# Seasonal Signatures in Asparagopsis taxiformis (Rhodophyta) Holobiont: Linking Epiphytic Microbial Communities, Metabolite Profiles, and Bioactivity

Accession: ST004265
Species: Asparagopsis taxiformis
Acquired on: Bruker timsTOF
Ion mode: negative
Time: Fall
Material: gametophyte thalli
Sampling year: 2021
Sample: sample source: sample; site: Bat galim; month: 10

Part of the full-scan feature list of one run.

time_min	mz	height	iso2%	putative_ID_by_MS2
0.47	184.9279	1.8e4	-
0.47	176.9047	1.6e4	-
0.47	278.8701	1.6e4	-
0.47	174.9071	1.4e4	-
0.47	375.6051	1.1e4	-
0.47	212.9510	1.0e4	-
0.47	186.9256	1.0e4	-
0.47	182.9301	9.7e3	-
0.47	379.8185	9.0e3	-
0.47	373.6072	8.7e3	-
0.47	377.6034	7.4e3	-
0.47	295.9809	7.0e3	-
0.47	213.0046	5.9e3	-
0.47	115.0400	3.3e3	-
0.50	216.8331	6.2e6	54
0.50	214.8351	3.1e6	-
0.50	262.8386	2.1e6	49
0.50	260.8407	1.0e6	-
0.50	244.8281	5.5e5	46
0.50	242.8301	2.8e5	-
0.50	128.8933	1.7e5	-
0.50	490.6633	1.5e5	-
0.50	344.7629	1.3e5	-
0.50	342.7650	1.3e5	-
0.50	508.6738	1.3e5	-
0.50	434.6734	1.1e5	-
0.50	488.6655	1.1e5	-
0.50	492.6613	9.7e4	-
0.50	506.6758	8.3e4	-
0.50	510.6720	8.2e4	-
0.50	436.6713	7.7e4	-
0.50	432.6753	7.6e4	-
0.50	218.8491	7.4e4	-
0.50	526.6847	4.6e4	-
0.50	340.7670	4.6e4	-
0.50	346.7613	4.5e4	-
0.50	130.8906	4.0e4	-
0.50	220.8467	3.5e4	-
0.50	528.6830	3.1e4	-
0.50	218.8891	3.1e4	-
0.50	524.6868	3.0e4	-
0.50	182.8250	3.0e4	-
0.50	282.8660	2.9e4	-
0.50	486.6677	2.6e4	-
0.50	222.9074	2.3e4	-
0.50	224.9052	2.1e4	-
0.50	340.8162	2.1e4	-
0.50	438.6690	1.9e4	-
0.50	103.0038	1.7e4	-
0.50	184.8229	1.6e4	-
0.50	180.8272	1.6e4	-
0.50	198.8858	1.5e4	-
0.50	196.8891	1.5e4	-
0.50	220.8864	1.5e4	-
0.50	164.9195	1.3e4	-
0.50	440.8248	1.2e4	-
0.50	298.9283	1.1e4	-
0.50	338.8186	1.0e4	-
0.50	166.9174	1.0e4	-
0.50	140.9193	8.9e3	-
0.50	142.9174	8.9e3	-
0.50	364.7474	6.8e3	-
0.50	120.9698	6.5e3	-
0.50	123.0088	6.2e3	-
0.50	228.9991	6.0e3	-
0.50	112.9864	5.7e3	-
0.50	185.0091	5.4e3	-
0.50	326.8564	5.2e3	-
0.50	328.8529	5.0e3	-
0.50	358.8250	4.7e3	-
0.50	169.0143	4.7e3	-
0.50	356.8285	3.8e3	-
0.50	354.8474	3.6e3	-
0.50	318.8301	3.3e3	-
0.53	172.8432	1.5e7	49
0.53	170.8450	7.8e6	-
0.53	126.9050	3.1e6	-
0.53	220.8295	3.8e5	-
0.53	264.8196	1.6e5	-
0.53	346.7784	5.0e4	-
0.53	344.7803	4.6e4	-
0.53	390.7506	4.0e4	-
0.53	326.7524	3.3e4	-
0.53	324.7545	3.2e4	-
0.53	330.8522	2.9e4	-
0.53	284.8640	2.4e4	-
0.53	482.6940	2.3e4	-
0.53	392.7490	2.0e4	-
0.53	388.7528	2.0e4	-
0.53	348.7764	1.5e4	-
0.53	484.6921	1.5e4	-
0.53	322.7564	1.2e4	-
0.53	346.7384	1.2e4	-
0.53	381.8166	1.0e4	-
0.53	328.7503	1.0e4	-
0.53	348.7358	9.4e3	-
0.53	247.9795	8.1e3	-
0.53	246.8433	7.6e3	-
0.53	338.7509	7.0e3	-
0.53	327.9051	6.0e3	-
0.53	329.9030	6.0e3	-
0.53	222.8918	5.8e3	-
0.53	192.8959	5.7e3	-
0.53	190.8978	5.6e3	-
0.53	383.8145	5.5e3	-
0.53	356.8444	4.9e3	-
0.53	310.8250	4.1e3	-
0.53	478.7698	4.1e3	-
0.53	118.9128	3.5e3	-
0.53	480.7666	3.5e3	-
0.56	380.7142	1.5e6	-
0.56	228.8330	6.5e4	-
0.56	226.8350	3.1e4	-
0.56	230.8310	3.1e4	-
0.56	322.8088	1.8e4	-
0.56	225.8557	1.1e4	-
0.56	276.7997	1.0e4	-
0.56	324.8066	1.0e4	-
0.56	230.8113	1.0e4	-
0.56	228.8134	1.0e4	-
0.56	320.8105	9.7e3	-
0.56	223.8579	9.5e3	-
0.56	370.7950	8.3e3	-
0.56	244.8757	7.8e3	-
0.56	188.9053	6.6e3	-
0.56	208.8294	4.5e3	-
0.56	178.8938	3.6e3	-
0.56	224.8821	3.6e3	-
0.59	200.8380	8.2e3	-
0.59	312.8235	5.2e3	-
0.59	198.8401	4.5e3	-
0.68	310.8388	4.3e3	-
0.76	232.8467	1.7e4	-
0.78	230.8487	3.1e4	-
0.80	228.8507	1.6e4	-
0.80	388.7361	4.2e3	-
0.80	214.8939	4.0e3	-
0.82	212.8962	3.3e3	-
0.84	386.7379	5.7e3	-
0.86	284.7421	2.9e4	-
0.86	288.7380	2.6e4	-
0.88	286.7400	5.3e4	-
0.90	256.8458	3.1e4	-
0.92	258.8437	6.4e4	-
3.91	294.8437	4.8e3	-
3.91	120.9108	4.8e3	-
3.93	274.8207	9.1e4	50
3.97	272.8227	4.3e4	-
3.99	118.9129	4.4e3	-
4.02	292.8456	3.6e3	-
4.45	294.7622	4.8e3	-
4.47	292.7643	4.7e3	-
4.67	468.7784	4.6e3	-
4.69	450.7677	5.6e3	-
4.69	466.7804	4.7e3	-
4.71	286.7383	4.0e3	-
4.73	448.7700	5.7e3	-
4.87	328.7231	7.9e4	49
4.87	209.1547	3.0e4	-
4.87	253.1447	2.0e4	-
4.87	332.7187	6.6e3	-
4.87	114.8955	3.6e3	-
4.90	326.7252	6.8e4	-
4.90	324.7274	2.0e4	-
4.90	116.8933	4.4e3	-
5.03	184.8228	2.2e4	-
5.06	180.8421	1.0e4	-
5.08	286.7381	7.3e3	-
5.08	346.7783	4.2e3	-
5.10	180.8270	2.3e4	-
5.12	344.7803	5.2e3	-
5.17	182.8248	4.3e4	-
5.17	178.8442	1.1e4	-
5.17	140.9379	8.3e3	-
5.17	138.9400	7.8e3	-
5.17	286.7337	6.4e3	-
5.17	284.7345	5.9e3	-
5.17	126.9222	4.8e3	-
5.17	331.0547	4.1e3	-
5.17	333.0531	3.9e3	-
5.19	112.9855	1.7e4	-
5.19	124.9242	5.6e3	-
5.19	379.0407	4.6e3	-
5.19	140.9192	3.9e3	-
5.22	228.8328	9.2e4	52
5.22	600.5149	1.2e4	-
5.22	390.6833	6.9e3	-
5.22	306.7611	3.5e3	-
5.24	368.6765	1.4e5	-
5.24	226.8348	4.8e4	-
5.24	602.5125	1.5e4	-
5.24	310.7571	1.0e4	-
5.24	416.6796	9.7e3	-
5.24	618.5256	8.6e3	-
5.24	434.6912	5.3e3	-
5.24	598.5165	5.2e3	-
5.24	142.9172	3.9e3	-
5.24	312.7548	3.6e3	-
5.24	616.5269	3.5e3	-
5.26	372.6723	8.4e5	66
5.26	370.6744	5.6e5	-
5.26	376.6684	1.3e5	-
5.26	216.8329	1.9e4	-
5.26	308.7591	9.9e3	-
5.26	622.5210	8.3e3	-
5.26	762.3646	5.8e3	-
5.26	472.6071	5.6e3	-
5.26	274.8210	5.2e3	-
5.26	606.5104	4.8e3	-
5.26	103.0037	3.8e3	-
5.28	158.8449	2.6e5	-
5.28	162.8408	2.6e5	-
5.28	418.6777	1.6e4	-
5.28	239.0776	1.4e4	-
5.28	620.5232	1.2e4	-
5.28	604.5108	1.1e4	-
5.28	430.6953	4.8e3	-
5.28	452.5982	4.6e3	-
5.28	388.6852	4.6e3	-
5.28	269.2119	3.9e3	-
5.28	450.6010	3.7e3	-
5.28	414.6822	3.5e3	-
5.31	160.8429	5.2e5	-
5.31	420.6756	1.0e4	-
5.31	764.3626	6.8e3	-
5.31	470.6091	6.0e3	-
5.31	766.3604	5.6e3	-
5.31	276.8192	4.6e3	-
5.31	760.3667	3.4e3	-
5.31	468.6112	3.3e3	-
5.33	392.6811	4.6e3	-
5.36	502.5777	3.0e4	-
5.36	458.5881	2.9e4	-
5.36	504.5760	2.9e4	-
5.36	460.5860	2.6e4	-
5.36	456.5907	1.7e4	-
5.36	500.5797	1.6e4	-
5.36	506.5739	1.5e4	-
5.36	462.5837	1.2e4	-
5.36	432.6933	6.6e3	-
5.36	454.5953	5.8e3	-
5.36	498.5833	3.9e3	-
5.36	298.6860	3.3e3	-
5.38	512.6831	8.0e3	-
5.38	510.6852	6.1e3	-
5.38	514.6816	5.9e3	-
5.38	426.6650	4.8e3	-
5.38	424.6672	3.8e3	-
5.38	428.6629	3.7e3	-
5.38	422.6729	3.3e3	-
5.40	436.7256	4.1e3	-
5.42	418.1994	3.8e4	-
5.42	333.2104	1.1e4	-
5.42	438.7230	5.3e3	-
5.45	352.8485	6.9e3	-
5.47	482.6726	7.2e4	72
5.47	480.6747	4.9e4	-
5.47	478.6768	1.3e4	-
5.47	486.6689	1.2e4	-
5.47	375.0999	5.0e3	-
5.49	293.1757	9.2e4	-	C17H25O4-
5.49	236.1053	3.0e4	-
5.49	221.1545	1.7e4	-
5.49	157.1234	7.0e3	-
5.49	373.1015	5.6e3	-
5.54	340.8489	1.4e4	-
5.54	494.5916	1.2e4	-
5.54	492.5935	1.1e4	-
5.54	546.6717	7.5e3	-
5.54	338.8510	7.3e3	-
5.54	490.5954	6.1e3	-
5.54	496.5896	5.8e3	-
5.56	548.6693	6.6e3	-
5.56	342.8468	6.4e3	-
5.61	228.8132	8.2e3	-
5.66	440.6626	4.9e3	-
5.68	442.6601	6.6e3	-
5.68	444.6582	5.0e3	-
5.70	510.7338	1.2e4	94
5.70	514.7295	4.1e3	-
5.70	509.7369	3.4e3	-
5.72	344.9169	1.0e4	-
5.72	346.9146	5.3e3	-
5.72	342.9190	5.2e3	-
5.72	508.7351	3.5e3	-
5.73	239.1290	4.5e3	-
5.73	376.7807	3.2e3	-
5.75	195.1388	4.3e3	-
5.77	428.7436	4.8e3	-
5.77	430.7411	4.2e3	-
5.77	466.7182	4.0e3	-
5.77	544.5762	3.9e3	-
5.79	540.5797	2.2e4	-
5.79	538.5817	1.3e4	-
5.79	542.5779	1.2e4	-
5.79	510.6675	5.2e3	-
5.79	512.6659	4.1e3	-
5.79	466.6780	3.7e3	-
5.79	536.5837	3.5e3	-
5.79	508.6696	3.4e3	-
5.86	230.8111	8.5e3	-
5.96	445.8421	5.2e3	-
5.98	446.8384	1.5e4	53
5.98	140.9378	1.2e4	-
5.98	167.1076	1.0e4	-
5.98	444.8401	7.2e3	-
5.98	126.9220	6.6e3	-
5.98	124.9242	5.4e3	-
6.00	138.9401	1.1e4	-
6.04	297.2436	6.0e3	-
6.08	171.1389	7.4e3	-
6.08	265.1479	3.3e3	-
6.10	195.1390	1.7e4	-
6.10	361.2415	1.5e4	-
6.10	239.1288	5.2e3	-
6.12	218.9312	4.4e4	-
6.12	277.1445	6.3e3	-
6.15	276.7993	1.5e4	-
6.20	654.5077	4.3e3	-
6.20	656.5049	3.6e3	-
6.20	652.5091	3.3e3	-
6.24	206.1548	5.7e3	-
6.28	326.9060	3.1e4	48
6.28	324.9083	1.6e4	-
6.28	235.1213	1.5e4	-
6.28	221.1545	1.2e4	-
6.28	292.1918	4.6e3	-
6.28	372.1182	4.2e3	-
6.28	374.1164	3.9e3	-
6.28	352.2131	3.3e3	-
6.30	624.4970	3.4e3	-
6.35	223.0284	6.5e3	-
6.39	241.2173	3.5e3	-
6.51	277.1841	5.0e3	-
6.53	284.7416	6.2e3	-
6.58	208.8291	3.9e3	-
6.58	185.1543	3.4e3	-
6.62	124.9243	2.3e5	-
6.62	126.9221	2.2e5	-
6.62	138.9400	1.8e5	-
6.62	140.9378	1.7e5	-
6.62	432.6935	8.1e4	64
6.62	446.7091	7.5e4	67
6.62	386.6880	7.0e4	-
6.62	430.6956	5.5e4	-
6.62	444.7111	4.9e4	-
6.62	384.6900	4.7e4	-
6.62	388.6861	4.5e4	-
6.62	418.6606	3.1e4	97
6.62	468.6122	1.6e4	-
6.62	466.6142	1.6e4	-
6.62	328.9217	1.6e4	47
6.62	436.6894	1.4e4	-
6.62	450.7053	1.3e4	-
6.62	382.6921	1.2e4	-
6.62	428.6975	1.2e4	-
6.62	390.6838	1.2e4	-
6.62	442.7131	1.2e4	-
6.62	214.8350	1.2e4	-
6.62	228.8328	9.8e3	-
6.62	464.6162	8.7e3	-
6.62	274.8207	7.7e3	-
6.62	470.6102	7.4e3	-
6.62	276.8189	7.2e3	-
6.62	226.8343	5.8e3	-
6.62	136.9244	5.0e3	-
6.62	206.8310	4.4e3	-
6.62	230.8308	4.3e3	-
6.65	445.1863	4.3e4	-
6.65	216.8329	1.9e4	-
6.65	416.6626	1.1e4	-
6.65	218.8307	1.0e4	-
6.65	326.9238	8.2e3	-
6.65	265.1082	7.8e3	-
6.65	467.0897	6.4e3	-
6.65	465.0917	5.9e3	-
6.65	425.1577	4.7e3	-
6.65	145.0504	4.7e3	-
6.65	431.1708	4.4e3	-
6.67	286.7397	1.2e4	-
6.67	485.0458	5.6e3	-
6.67	483.0476	4.7e3	-
6.67	513.0779	3.3e3	-
6.69	238.7535	3.5e4	-
6.69	240.7514	3.3e4	-
6.69	236.7554	1.2e4	-
6.69	586.5173	1.2e4	-
6.69	424.6671	1.1e4	-
6.69	242.7494	9.7e3	-
6.69	588.5155	9.2e3	-
6.69	584.5197	9.1e3	-
6.69	426.6650	7.7e3	-
6.69	265.1480	6.6e3	-
6.69	344.7590	6.4e3	-
6.69	346.7571	4.5e3	-
6.69	582.5214	3.7e3	-
6.69	590.5134	3.5e3	-
6.69	442.6781	3.5e3	-
6.71	422.6570	1.1e4	-
6.73	406.8319	1.1e4	-
